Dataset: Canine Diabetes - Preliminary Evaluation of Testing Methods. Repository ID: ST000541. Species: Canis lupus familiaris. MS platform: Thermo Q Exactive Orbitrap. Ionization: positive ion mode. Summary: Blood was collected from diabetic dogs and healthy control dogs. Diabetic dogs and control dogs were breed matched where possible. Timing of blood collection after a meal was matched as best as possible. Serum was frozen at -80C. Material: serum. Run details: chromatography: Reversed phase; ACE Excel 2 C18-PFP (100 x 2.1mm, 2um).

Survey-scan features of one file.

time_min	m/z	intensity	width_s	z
1.18	110.975	2.2e5	4	-
1.18	237.027	2.1e5	4	-
1.18	201.007	2.1e5	3	-
1.18	149.094	1.8e5	2	-
1.18	233.981	1.2e6	4	-
1.18	139.531	6.0e5	4	-
1.18	124.034	3.3e5	4	-
1.18	117.025	2.3e5	4	-
1.18	251.033	1.9e5	4	-
1.18	181.008	2.0e5	4	-
1.18	211.038	1.7e5	4	-
1.19	159.013	2.1e5	4	-
1.19	175.994	1.8e5	4	-
1.19	152.002	7.4e5	4	-
1.19	275.008	2.3e5	4	-
1.20	99.512	3.4e5	4	-
1.20	111.020	2.1e5	4	-
1.20	97.991	2.0e5	12	-
1.20	188.023	1.2e6	4	-
1.20	178.118	4.1e5	2	-
1.20	126.536	3.4e5	4	-
1.20	144.992	1.8e5	80	-
1.20	315.018	8.7e5	3	1
1.20	90.055	8.6e5	4	-
1.20	216.017	6.5e5	4	-
1.20	287.095	1.7e5	1	-
1.21	143.081	1.2e6	2	1
1.21	94.515	1.1e6	4	-
1.21	176.029	8.9e5	4	1
1.21	256.092	6.7e5	2	1
1.21	112.526	4.5e5	4	-
1.21	98.984	3.9e5	36	-
1.21	262.128	3.6e5	2	-
1.21	177.024	2.7e5	4	-
1.21	225.034	2.6e5	4	-
1.21	244.111	2.0e5	2	-
1.21	100.510	1.7e5	4	-
1.21	212.102	8.0e5	2	1
1.21	115.530	6.2e5	4	-
1.21	178.058	5.7e5	2	-
1.21	132.102	5.2e5	2	-
1.21	104.022	2.2e5	4	-
1.21	194.040	2.1e5	4	-
1.22	219.097	1.2e6	2	1
1.22	98.512	1.1e6	4	-
1.22	113.964	7.1e5	59	-
1.22	110.071	4.4e5	2	-
1.22	157.074	2.3e5	2	-
1.22	88.039	2.3e5	13	-
1.22	242.160	2.3e5	2	-
1.22	171.024	1.9e5	4	-
1.22	110.020	1.9e5	4	-
1.22	149.940	1.9e5	16	-
1.22	242.997	3.9e5	4	-
1.22	152.070	2.7e5	2	-
1.22	174.034	1.8e5	5	-
1.22	131.974	1.6e5	61	-
1.23	134.081	5.7e5	2	-
1.23	179.013	2.2e5	5	-
1.23	230.982	1.8e5	5	-
1.23	142.086	5.6e5	2	1
1.23	170.977	2.2e5	3	-
1.23	180.989	1.8e5	64	-
1.24	171.076	1.2e6	2	1
1.24	180.069	1.3e6	2	1
1.24	144.102	9.0e5	2	1
1.24	157.097	7.7e5	2	1
1.24	159.076	2.6e5	4	-
1.25	167.037	3.5e5	3	-
1.26	200.139	1.9e5	2	-
1.26	212.139	1.6e5	2	-
1.27	211.068	3.6e5	3	-
1.27	92.522	2.2e5	74	-
1.27	172.060	1.9e5	3	-
1.27	134.534	1.7e5	2	-
1.27	167.012	7.5e5	54	-
1.28	148.042	1.1e6	4	-
1.28	259.092	3.8e5	2	1
1.28	162.076	2.1e5	3	-
1.28	82.537	1.7e5	10	-
1.29	86.060	5.6e5	8	-
1.29	162.997	2.4e5	46	-
1.29	194.048	3.2e5	3	-
1.29	120.536	2.3e5	3	-
1.30	102.034	1.2e6	17	-
1.30	91.027	5.8e5	79	-
1.30	151.035	1.7e5	52	-
1.31	111.055	8.8e5	2	1
1.31	186.087	2.5e5	3	-
1.31	145.035	1.8e5	26	-
1.31	148.060	2.8e5	3	-
1.32	148.018	1.8e5	58	1
1.34	247.092	5.4e5	3	1
1.35	172.542	2.4e5	3	-
1.35	126.026	2.8e5	3	-
1.35	129.066	1.0e6	3	-
1.35	146.045	4.8e5	3	-
1.35	120.024	3.7e5	61	-
1.35	156.042	2.0e5	16	-
1.35	183.988	1.7e5	59	-
1.36	269.074	3.3e5	2	-
1.36	132.003	1.9e5	64	-
1.37	111.039	2.5e5	14	-
1.37	170.024	2.6e5	4	-
1.37	199.068	4.3e5	2	-
1.37	132.113	2.7e5	3	-
1.38	234.010	4.2e5	3	-
1.38	87.044	4.1e5	1	-
1.38	130.008	3.1e5	32	-
1.38	171.149	1.8e5	80	-
1.38	74.023	2.0e5	3	-
1.39	188.034	3.2e5	3	-
1.39	229.118	9.4e5	3	-
1.39	152.069	3.4e5	3	-
1.39	123.048	2.0e5	3	-
1.40	153.127	1.7e5	64	-
1.40	146.093	3.5e5	3	-
1.40	212.102	2.2e5	3	-
1.40	183.042	2.0e5	4	-
1.40	171.534	1.0e6	3	-
1.40	209.055	2.9e5	3	-
1.41	223.143	3.9e5	3	-
1.41	133.060	2.1e5	3	-
1.41	162.528	1.9e5	3	-
1.41	208.094	2.1e5	2	-
1.41	170.514	1.7e5	3	-
1.42	174.038	3.1e5	4	-
1.42	176.055	2.8e5	3	-
1.43	131.045	9.8e5	3	1
1.43	187.116	1.7e5	4	-
1.44	156.063	1.3e6	4	1
1.44	179.138	1.9e5	3	-
1.44	114.066	5.0e5	2	-
1.46	107.070	1.7e5	4	-
1.48	114.066	4.6e5	2	-
1.48	154.097	1.9e5	3	-
1.49	178.086	5.3e5	4	1
1.49	119.016	2.3e5	3	-
1.49	159.008	2.2e5	3	-
1.49	159.076	1.7e5	3	-
1.50	137.027	9.4e5	3	1
1.51	186.087	3.4e5	3	-
1.52	112.087	3.8e5	3	-
1.52	143.058	2.6e5	3	-
1.52	108.536	2.3e5	5	-
1.52	101.528	1.7e5	23	-
1.52	181.053	2.2e5	3	-
1.52	569.180	6.5e5	3	1
1.52	162.007	3.7e5	63	-
1.52	176.971	2.2e5	57	-
1.52	186.956	2.2e5	74	-
1.53	293.076	5.0e5	3	2
1.53	429.624	2.7e5	2	2
1.53	320.108	2.2e5	4	-
1.53	171.040	1.8e5	4	-
1.53	358.055	4.9e5	4	1
1.53	413.163	2.6e5	4	-
1.53	100.033	3.5e5	63	-
1.53	186.047	2.3e5	3	-
1.53	302.097	1.7e5	4	-
1.54	517.188	4.5e5	2	1
1.55	217.129	2.2e5	3	-
1.55	124.063	8.8e5	3	1
1.55	112.050	1.3e6	3	1
1.56	169.060	9.5e5	4	1
1.56	149.081	1.8e5	5	-
1.58	114.066	4.0e5	7	-
1.59	167.092	1.3e6	3	1
1.60	86.096	2.0e5	4	-
1.62	111.092	2.4e5	3	-
1.63	171.076	2.6e5	3	-
1.64	97.028	4.0e5	59	-
1.64	83.022	2.2e5	12	-
1.65	118.050	3.1e5	4	-
1.67	143.118	1.1e6	7	1
1.67	155.081	4.7e5	3	1
1.67	158.129	2.2e5	3	-
1.67	146.117	1.7e5	4	-
1.69	172.040	3.6e5	4	-
1.69	150.058	7.6e5	5	1
1.69	103.050	2.5e5	33	-
1.70	120.065	2.1e5	4	-
1.71	162.076	1.1e6	4	1
1.71	130.034	1.9e5	3	-
1.73	189.123	1.8e5	4	-
1.74	144.541	2.5e5	3	-
1.74	153.546	4.9e5	3	-
1.74	114.066	3.7e5	7	-
1.74	226.128	3.7e5	3	1
1.75	231.083	9.7e5	3	1
1.75	114.066	4.1e5	12	-
1.76	208.063	4.9e5	3	-
1.76	258.108	2.2e5	3	-
1.77	259.092	7.4e5	2	1
1.77	143.539	6.2e5	3	-
1.77	84.044	5.6e5	4	-
1.77	229.974	5.0e5	4	1
1.77	123.026	4.8e5	4	-
1.77	111.531	4.7e5	4	-
1.77	109.028	4.3e5	4	-
